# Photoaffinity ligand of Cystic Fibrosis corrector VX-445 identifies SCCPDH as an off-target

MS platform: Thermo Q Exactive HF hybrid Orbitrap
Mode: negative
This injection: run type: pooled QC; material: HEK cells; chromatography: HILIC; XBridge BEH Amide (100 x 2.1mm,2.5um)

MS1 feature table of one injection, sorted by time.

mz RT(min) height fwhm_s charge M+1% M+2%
132.867 23.20 9.9e4 7 - - -
89.024 23.23 1.9e5 4 - - -
116.928 23.24 8.2e4 2 - - -
116.928 23.27 8.0e4 3 - - -
116.928 23.29 8.0e4 3 - - -
96.969 23.30 1.4e5 1 - - -
96.970 23.31 1.5e5 7 - - -
132.867 23.37 1.0e5 5 - - -
116.928 23.37 8.3e4 6 - - -
107.025 23.39 5.3e4 25 - - -
106.041 23.39 1.6e5 1 1 4 -
91.030 23.39 3.6e4 4 - - -
132.867 23.40 1.0e5 3 - - -
91.030 23.41 3.1e4 7 - - -
134.047 23.42 6.0e4 14 - - -
96.970 23.43 1.5e5 3 - - -
89.024 23.45 1.7e5 2 - - -
89.024 23.47 1.8e5 2 - - -
132.867 23.48 1.0e5 11 - - -
106.041 23.52 1.2e5 2 - - -
96.970 23.54 1.5e5 11 - - -
89.024 23.56 1.7e5 2 - - -
89.024 23.57 1.7e5 1 - - -
106.041 23.60 1.2e5 1 - - -
116.928 23.61 8.3e4 14 - - -
89.024 23.63 1.8e5 6 - - -
132.867 23.63 1.0e5 2 - - -
134.047 23.63 6.1e4 51 - - -
96.970 23.69 1.4e5 4 - - -
116.928 23.69 8.2e4 1 - - -
89.024 23.71 1.8e5 5 - - -
116.928 23.73 8.1e4 3 - - -
132.867 23.77 9.8e4 9 - - -
96.970 23.78 1.4e5 18 - - -
116.928 23.79 8.3e4 28 - - -
132.867 23.80 1.0e5 2 - - -
89.024 23.81 1.8e5 7 - - -
106.041 23.87 7.1e4 3 - - -
107.025 23.89 4.9e4 178 - - -
132.867 23.94 1.0e5 11 - - -
89.024 24.00 1.8e5 17 - - -
106.041 24.01 9.0e4 2 - - -
96.970 24.05 1.3e5 1 - - -
96.970 24.11 1.3e5 7 - - -
132.867 24.12 1.0e5 17 - - -
106.041 24.17 9.9e4 3 - - -
96.970 24.19 1.3e5 6 - - -
106.041 24.26 1.2e5 1 1 4 -
96.970 24.28 1.2e5 1 - - -
96.970 24.31 1.3e5 4 - - -
89.024 24.33 1.9e5 9 - - -
132.867 24.34 9.7e4 3 - - -
106.040 24.38 1.9e5 0 1 4 -
96.970 24.39 1.3e5 9 - - -
89.024 24.42 1.9e5 8 - - -
116.928 24.42 8.5e4 20 - - -
132.867 24.46 9.7e4 22 - - -
96.970 24.52 1.2e5 19 - - -
89.024 24.53 1.8e5 7 - - -
134.047 24.59 6.3e4 14 - - -
116.928 24.65 7.8e4 4 - - -
106.041 24.67 1.6e5 1 - - -
134.047 24.71 6.0e4 23 - - -
89.024 24.74 1.8e5 13 - - -
96.970 24.84 1.2e5 16 - - -
132.867 24.88 9.6e4 10 - - -
89.024 24.92 1.8e5 2 - - -
132.867 24.93 8.6e4 1 - - -
89.024 24.97 1.9e5 8 - - -
132.867 24.99 9.6e4 16 - - -
96.970 25.13 1.1e5 24 - - -
116.928 25.13 8.3e4 35 - - -
89.024 25.14 1.7e5 6 - - -
106.041 25.16 2.0e5 1 1 6 -
89.024 25.19 1.7e5 3 - - -
106.041 25.30 1.3e5 2 1 6 -
116.928 25.32 8.2e4 8 - - -
132.867 25.36 9.6e4 30 - - -
106.041 25.36 2.1e5 1 - - -
89.024 25.38 1.7e5 10 - - -
106.041 25.45 1.1e5 2 - - -
89.024 25.47 1.8e5 17 - - -
106.041 25.57 1.5e5 1 - - -
96.970 25.57 1.0e5 7 - - -
106.041 25.60 1.5e5 1 - - -
96.970 25.65 1.0e5 3 - - -
106.041 25.67 2.0e5 1 - - -
106.041 25.76 1.3e5 1 - - -
96.970 25.76 1.0e5 11 - - -
116.928 25.78 8.3e4 24 - - -
89.024 25.81 1.8e5 8 - - -
106.041 25.84 1.4e5 1 - - -
96.970 25.86 9.3e4 8 - - -
116.928 25.86 8.7e4 7 - - -
106.041 25.91 1.5e5 1 - - -
116.928 25.95 8.6e4 25 - - -
89.024 25.96 1.7e5 14 - - -
106.041 25.98 1.4e5 2 - - -
106.041 26.13 2.0e5 1 1 4 -
106.041 26.22 1.8e5 1 - - -
89.024 26.22 1.7e5 11 - - -
89.024 26.34 1.6e5 4 - - -
106.041 26.38 1.7e5 2 - - -
89.024 26.48 1.7e5 14 - - -
106.041 26.59 2.2e5 1 - - -
106.041 26.64 1.7e5 1 - - -
106.041 26.71 1.4e5 1 1 5 -
106.041 26.78 1.5e5 2 - - -
106.040 26.82 2.1e5 1 - - -
89.024 26.85 1.7e5 27 - - -
106.041 26.86 1.4e5 2 1 6 -
106.041 26.90 2.3e5 1 - - -
106.041 27.00 1.5e5 2 - - -
106.041 27.08 2.1e5 1 - - -
106.041 27.23 1.4e5 2 - - -
106.041 27.30 1.9e5 2 1 6 -
106.041 27.36 1.5e5 1 - - -
106.041 27.39 1.5e5 1 - - -
106.040 27.43 1.9e5 1 - - -
106.041 27.59 1.9e5 1 - - -
106.041 27.64 1.6e5 1 - - -
106.041 27.74 1.8e5 2 1 5 -
106.041 27.87 2.0e5 1 - - -
106.041 28.00 2.0e5 1 - - -
106.041 28.17 1.8e5 1 - - -
106.041 28.24 1.9e5 1 - - -
106.041 28.41 2.3e5 1 1 4 -
106.041 28.45 2.2e5 1 - - -
106.041 28.53 2.2e5 1 - - -
106.041 28.57 1.8e5 2 - - -
134.894 28.63 3.8e4 79 - - -
106.040 28.65 2.4e5 1 1 6 -
106.041 28.68 2.1e5 1 - - -
106.041 28.72 1.5e5 1 - - -
106.041 28.81 2.3e5 2 - - -
106.041 28.83 1.4e5 1 - - -
106.041 28.92 1.6e5 1 - - -
106.041 28.97 1.8e5 2 - - -
106.041 29.22 2.0e5 1 - - -
106.041 29.28 1.5e5 1 - - -
106.041 29.35 1.4e5 2 - - -
106.041 29.37 1.8e5 2 - - -
106.041 29.50 2.0e5 1 - - -
106.041 29.53 2.4e5 1 - - -
106.041 29.55 1.5e5 1 - - -
106.041 29.67 1.7e5 2 - - -
106.041 29.90 1.9e5 1 - - -
